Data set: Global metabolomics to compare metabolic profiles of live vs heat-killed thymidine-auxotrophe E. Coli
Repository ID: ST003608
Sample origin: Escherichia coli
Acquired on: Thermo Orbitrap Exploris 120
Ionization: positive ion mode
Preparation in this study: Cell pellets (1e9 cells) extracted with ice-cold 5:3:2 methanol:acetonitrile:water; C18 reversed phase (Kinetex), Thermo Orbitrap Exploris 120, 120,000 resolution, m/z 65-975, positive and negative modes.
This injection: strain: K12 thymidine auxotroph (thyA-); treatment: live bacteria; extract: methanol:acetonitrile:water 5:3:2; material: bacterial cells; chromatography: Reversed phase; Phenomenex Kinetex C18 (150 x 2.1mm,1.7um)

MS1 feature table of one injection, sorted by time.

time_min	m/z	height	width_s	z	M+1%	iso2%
0.93	143.959	4.5e4	4	-	-	-
0.93	224.040	3.4e4	12	-	-	-
0.95	199.169	4.6e4	67	-	-	-
0.95	101.509	9.9e4	44	-	-	-
0.95	98.016	4.0e4	3	-	-	-
0.96	202.078	9.0e5	2	-	-	-
0.97	196.045	4.8e4	11	-	-	-
0.97	112.520	4.0e4	2	-	-	-
0.97	351.041	3.6e4	4	-	-	-
0.98	101.012	4.3e4	3	-	-	-
0.98	117.530	3.9e4	22	-	-	-
0.98	329.160	5.0e4	67	-	-	-
0.98	289.049	3.3e4	7	-	-	-
0.98	90.507	3.1e5	2	-	-	-
0.98	184.986	2.7e5	4	-	-	-
0.99	112.018	4.7e5	7	-	-	-
0.99	590.115	4.3e4	10	-	-	-
0.99	194.118	3.9e4	7	-	-	-
0.99	90.009	5.2e5	51	-	-	-
1.00	115.964	1.0e5	19	-	-	-
1.00	159.969	7.8e5	2	-	-	-
1.01	172.956	2.6e5	5	-	-	-
1.01	403.030	3.6e4	16	-	-	-
1.02	102.034	4.6e5	21	-	-	-
1.02	176.013	7.1e4	60	-	-	-
1.02	119.029	4.7e4	2	-	-	-
1.02	112.520	4.3e4	3	-	-	-
1.02	97.515	7.5e5	5	-	-	-
1.03	120.037	4.3e4	6	-	-	-
1.03	173.078	3.7e4	7	-	-	-
1.04	172.018	3.7e4	21	-	-	-
1.04	184.986	2.7e5	4	-	-	-
1.04	112.520	4.0e4	2	-	-	-
1.05	120.536	5.4e4	25	-	-	-
1.05	68.993	2.9e5	6	-	-	-
1.06	102.034	5.1e5	2	-	-	-
1.06	202.078	9.4e5	4	-	-	-
1.06	112.018	4.7e5	11	-	-	-
1.06	156.991	7.4e4	25	-	-	-
1.07	159.969	8.0e5	2	-	-	-
